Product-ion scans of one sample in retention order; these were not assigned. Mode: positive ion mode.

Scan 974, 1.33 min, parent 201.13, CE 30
50.30:80 50.77:81 52.83:76 64.97:94 70.93:100 70.98:81 73.77:80 83.31:80 125.95:71 135.94:75 168.96:89

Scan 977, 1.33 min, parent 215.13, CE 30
50.31:70 54.20:82 54.20:73 62.80:82 66.99:64 76.43:76 77.29:74 77.40:74 99.83:70 102.10:100 114.54:76 123.66:74 147.66:76 157.85:78 181.20:74 194.62:74

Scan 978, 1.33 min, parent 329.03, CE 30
53.05:44 53.17:36 57.38:43 61.43:41 62.79:43 62.85:43 65.59:49 70.87:46 84.93:46 90.13:44 155.75:47 158.21:48 167.56:55 224.11:100 287.35:48

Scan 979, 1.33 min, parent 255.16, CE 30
50.67:26 62.89:24 62.89:24 67.00:26 70.96:27 70.99:25 74.01:21 74.03:27 81.09:25 88.47:25 125.67:26 146.16:29 223.01:100 223.53:27 223.97:27 249.36:24

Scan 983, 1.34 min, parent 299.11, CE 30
52.21:52 54.08:43 54.31:52 54.91:45 65.73:52 74.05:52 74.14:48 99.38:56 106.53:50 107.95:49 112.97:55 114.93:64 115.74:62 116.68:56 124.47:51 154.30:59 210.49:48 225.08:100 252.90:55 261.04:63 262.03:55

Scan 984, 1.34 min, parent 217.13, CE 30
50.47:84 62.27:87 62.91:91 65.44:90 68.44:97 69.49:92 76.26:85 76.40:100 77.33:96 80.96:99 82.84:87 93.70:94 100.70:97 114.42:81 126.23:81 152.41:83 179.78:84

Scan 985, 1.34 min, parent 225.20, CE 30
52.98:25 53.66:27 54.24:26 56.07:29 56.40:23 58.56:26 62.87:26 65.34:39 65.44:29 65.46:30 68.16:36 73.98:33 85.08:42 88.48:27 92.72:30 114.62:27 119.44:28 150.04:31 222.91:100

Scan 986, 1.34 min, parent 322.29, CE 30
51.57:24 59.76:22 60.88:25 62.80:22 63.73:22 65.33:29 65.36:38 68.00:28 68.06:33 73.91:27 74.78:25 75.74:26 77.22:27 77.27:32 85.39:28 108.15:25 158.49:26 169.38:34 223.42:100

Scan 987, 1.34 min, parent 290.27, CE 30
51.59:57 52.40:51 56.96:49 63.45:51 63.47:55 70.31:56 72.77:57 78.53:56 91.85:58 107.96:53 116.99:64 129.86:64 133.49:52 172.22:56 223.40:85 223.42:100

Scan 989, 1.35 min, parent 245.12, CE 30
51.15:20 54.40:19 55.65:20 64.93:21 65.47:22 68.14:24 71.12:23 80.80:23 80.84:18 84.59:21 88.53:21 91.07:20 93.70:25 96.95:21 119.27:20 142.15:19 161.37:23 218.89:22 222.40:100

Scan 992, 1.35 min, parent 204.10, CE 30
62.75:70 65.44:77 68.07:89 77.27:100 78.90:69 106.30:77 112.24:79 153.66:79

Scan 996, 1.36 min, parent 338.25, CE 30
62.87:36 65.14:37 65.34:47 68.03:41 68.04:48 73.95:54 76.35:38 84.07:37 115.32:38 123.09:36 129.38:33 131.74:37 150.69:39 167.39:46 176.04:41 185.28:41 207.64:42 224.02:44 224.36:100 224.37:64 277.04:43 307.65:42

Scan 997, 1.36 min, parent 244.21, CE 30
52.86:46 53.49:53 53.53:50 60.13:45 62.76:65 62.85:49 62.85:51 67.98:57 77.26:54 80.65:52 87.71:69 88.90:53 91.75:59 105.82:48 121.59:57 183.94:52 184.63:52 188.69:49 225.53:100

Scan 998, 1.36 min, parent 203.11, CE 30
62.79:73 64.31:62 65.35:64 65.93:65 68.08:100 106.31:64 140.21:77 150.22:79 162.11:77

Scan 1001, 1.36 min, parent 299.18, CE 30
52.92:46 54.96:57 55.12:47 61.23:65 62.89:55 63.38:55 65.05:49 65.43:54 77.23:46 77.31:62 80.78:62 88.46:46 88.48:56 89.94:43 90.49:52 123.12:43 127.80:46 149.37:57 164.62:48 177.48:55 225.08:100 225.09:97

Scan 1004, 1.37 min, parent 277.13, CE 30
66.77:11 68.10:13 68.13:12 96.68:12 97.27:11 116.01:10 151.71:13 159.42:10 167.00:11 170.02:12 220.72:100 224.87:11 261.33:11

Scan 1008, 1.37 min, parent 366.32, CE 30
51.40:36 53.74:41 53.98:28 56.75:39 57.72:45 65.42:39 68.13:37 71.09:37 74.08:41 78.17:36 79.83:39 81.93:35 88.13:36 89.18:38 90.00:33 97.50:38 106.27:36 126.39:42 162.54:36 164.74:38 180.12:36 201.06:38 223.72:100 323.78:38

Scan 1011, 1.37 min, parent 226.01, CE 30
52.54:100 58.26:97 66.42:85 81.52:87 84.48:97 114.52:89 120.73:96 123.99:92 190.95:95

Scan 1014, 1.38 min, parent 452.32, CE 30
58.32:31 62.83:29 62.88:35 65.36:29 68.20:37 68.20:39 70.92:32 71.23:33 72.15:32 80.87:52 84.84:44 104.13:30 141.35:35 151.03:31 151.44:30 163.14:29 207.27:32 223.46:100 247.33:32 337.22:29 440.67:39

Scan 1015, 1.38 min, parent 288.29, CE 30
57.93:24 62.57:23 64.09:24 65.07:23 65.37:26 70.55:31 70.92:27 73.22:26 89.26:26 105.54:26 110.32:24 136.23:25 152.63:27 167.33:28 189.93:27 195.90:28 210.20:28 222.41:23 223.17:100 230.20:30

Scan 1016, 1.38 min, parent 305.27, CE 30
50.71:40 50.77:33 60.31:36 60.99:38 62.86:47 65.40:43 68.10:43 68.13:41 73.95:47 74.69:37 77.17:36 134.03:41 147.73:39 149.98:45 199.20:37 224.81:100 252.07:36 301.48:62

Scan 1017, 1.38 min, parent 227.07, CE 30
50.55:48 50.74:52 56.33:49 58.76:54 59.08:42 59.88:48 60.53:59 61.02:54 67.87:49 68.76:52 76.50:48 102.09:57 104.48:60 106.75:53 114.54:61 156.55:51 161.72:49 167.35:60 189.17:51 193.33:56 224.79:100

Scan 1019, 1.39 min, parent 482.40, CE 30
53.19:12 54.29:13 60.36:12 63.03:15 64.45:12 68.24:13 71.28:12 84.65:14 96.89:12 119.27:13 121.43:14 148.30:13 150.41:15 154.25:12 213.69:14 221.03:100 262.65:14 263.02:16 301.48:28 308.50:12

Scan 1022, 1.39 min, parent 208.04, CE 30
51.94:82 61.81:80 62.87:85 62.91:70 65.45:85 68.21:95 96.81:95 97.44:91 112.63:88 136.21:100 144.53:98 158.75:83 180.69:82

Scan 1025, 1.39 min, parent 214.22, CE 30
52.11:81 62.21:84 62.82:79 71.17:78 77.36:84 81.67:88 81.70:82 83.50:82 85.08:84 87.69:91 88.78:78 89.93:67 105.71:78 107.37:77 107.96:81 109.58:90 145.74:75 175.06:80 179.38:76 198.97:100

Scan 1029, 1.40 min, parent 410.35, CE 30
53.93:20 55.98:23 68.65:23 68.76:24 71.79:22 71.80:20 73.84:20 77.73:20 80.78:21 81.73:21 85.06:20 124.84:23 127.29:19 187.53:21 209.97:20 221.78:22 221.86:100 227.52:25 301.48:32 403.51:23

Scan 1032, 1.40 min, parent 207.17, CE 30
54.67:73 57.87:71 62.79:70 65.34:75 65.37:78 73.93:100 83.50:83 93.31:81 102.27:76 103.92:84 146.19:99 177.94:83 191.83:88

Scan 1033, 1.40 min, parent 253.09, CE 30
60.47:20 65.42:28 65.43:20 76.68:20 77.21:22 77.25:24 77.32:22 84.51:25 84.52:25 85.47:24 108.32:20 110.09:19 112.04:19 113.45:23 126.40:25 128.37:20 143.19:21 173.76:23 194.76:22 221.75:100

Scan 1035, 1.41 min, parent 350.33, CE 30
51.17:23 60.95:22 63.36:27 63.39:24 65.95:31 68.68:25 71.52:26 71.84:23 77.85:22 82.01:26 100.59:30 104.76:23 124.97:22 135.69:22 144.81:22 148.34:26 157.95:23 222.51:23 222.52:100 237.09:21 243.64:23 301.48:34 306.91:22

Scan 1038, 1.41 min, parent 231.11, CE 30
52.25:29 59.81:30 60.49:41 62.03:34 62.84:40 62.85:33 62.86:27 62.87:40 62.92:36 63.63:32 65.38:36 68.08:41 68.11:36 74.92:40 75.58:39 80.87:29 90.45:33 151.74:34 220.21:35 224.78:100

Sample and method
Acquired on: Thermo Q Exactive HF-X Orbitrap
Run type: pooled QC
Method: reversed phase C30, polarity switching
This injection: material: Blood (plasma); sec fraction: QC Pool; chromatography: Reversed phase; Thermo Accucore C30 (150 x 2.1 mm, 2.6 µm); sample source: Plasma VLDL Fraction
Data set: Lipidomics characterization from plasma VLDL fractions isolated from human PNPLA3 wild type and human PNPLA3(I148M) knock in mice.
